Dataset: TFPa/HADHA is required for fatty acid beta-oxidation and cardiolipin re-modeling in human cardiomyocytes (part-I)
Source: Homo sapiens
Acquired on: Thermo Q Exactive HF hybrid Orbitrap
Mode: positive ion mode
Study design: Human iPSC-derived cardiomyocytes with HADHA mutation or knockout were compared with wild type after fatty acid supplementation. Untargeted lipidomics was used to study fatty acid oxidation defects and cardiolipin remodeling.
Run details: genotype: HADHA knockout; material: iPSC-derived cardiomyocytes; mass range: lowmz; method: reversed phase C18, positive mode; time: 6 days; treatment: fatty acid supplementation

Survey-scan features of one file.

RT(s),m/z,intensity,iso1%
624,1002.8489,1.7e6,67
624,916.8330,6.7e5,-
624,941.8251,2.5e5,-
624,1020.8977,2.3e5,-
625,942.8456,5.8e5,-
625,956.8627,9.8e5,75
625,955.7739,5.9e5,-
625,973.8906,4.3e5,-
625,214.1053,4.0e5,-
625,921.7299,8.0e5,49
625,909.8096,4.9e5,-
625,963.7158,4.6e5,66
625,981.7868,4.6e5,-
625,882.7908,4.1e5,78
625,350.2542,2.3e5,-
626,1028.8639,2.3e5,-
626,196.1446,2.0e5,-
626,973.7427,1.9e5,-
626,718.6501,1.9e5,51
626,226.2168,1.8e5,-
627,908.8088,5.0e5,-
627,856.7757,4.4e5,-
627,780.7435,3.8e5,77
627,754.7279,2.9e5,-
627,772.6825,2.6e5,41
627,923.7353,2.2e5,-
627,369.3515,6.4e5,-
627,279.1410,4.0e5,-
627,166.0975,2.6e5,-
627,214.0691,2.4e5,-
627,158.1539,2.3e5,-
628,279.1523,8.0e5,-
628,149.0203,4.7e5,-
628,149.0162,2.3e5,-
628,213.2305,2.2e5,-
628,214.9529,2.0e5,-
628,269.2262,5.5e5,-
628,279.1450,3.4e5,-
628,213.1909,2.9e5,-
628,224.2008,2.4e5,-
628,131.1561,2.2e5,-
629,138.0913,2.2e5,-
629,301.1945,1.8e5,-
629,214.0740,4.4e5,-
629,532.4392,2.3e5,-
630,135.0838,5.9e5,-
630,810.7550,5.8e5,56
630,192.0735,1.9e5,-
631,836.7701,1.9e6,50
631,956.7760,3.0e5,-
631,841.7242,3.0e5,-
631,216.9227,2.9e5,-
631,480.3955,2.5e5,-
631,149.0162,2.3e5,-
631,906.8444,2.2e5,39
631,807.7626,2.2e5,-
631,353.2518,2.0e5,-
631,381.2829,7.4e5,-
631,414.2696,3.3e5,-
631,226.9513,2.8e5,-
631,868.7437,2.4e5,-
632,130.1657,2.3e5,-
632,209.0808,1.9e6,12
632,191.0702,1.5e6,-
632,167.0338,7.0e5,-
632,130.1645,3.0e5,-
632,990.7329,2.6e5,83
632,750.5577,1.8e5,-
632,862.7859,2.3e6,56
632,1010.9111,1.7e6,59
632,888.8011,1.4e6,-
632,1022.9099,1.2e6,-
632,211.1935,7.8e5,-
632,129.1022,7.0e5,-
632,982.8778,6.3e5,61
632,947.7448,6.0e5,59
632,493.4081,4.4e5,-
632,231.6999,4.3e5,17
632,806.7597,4.1e5,-
632,838.7770,3.8e5,-
632,833.7775,3.7e5,-
632,867.7418,3.4e5,-
632,890.8091,3.3e5,-
632,279.1768,3.3e5,-
632,968.8605,3.2e5,95
632,231.9508,2.8e5,-
632,231.7072,2.8e5,-
632,325.2202,2.6e5,-
632,989.7296,2.6e5,-
632,149.0301,2.4e5,-
632,238.2039,2.1e5,-
632,711.7050,2.0e5,-
632,231.9579,1.9e5,-
633,1036.9256,6.4e5,82
633,153.1386,2.8e5,-
633,368.2703,2.8e5,-
633,973.7596,2.8e5,66
633,218.0844,2.7e5,-
633,436.3421,2.4e5,-
633,927.7103,2.0e5,-
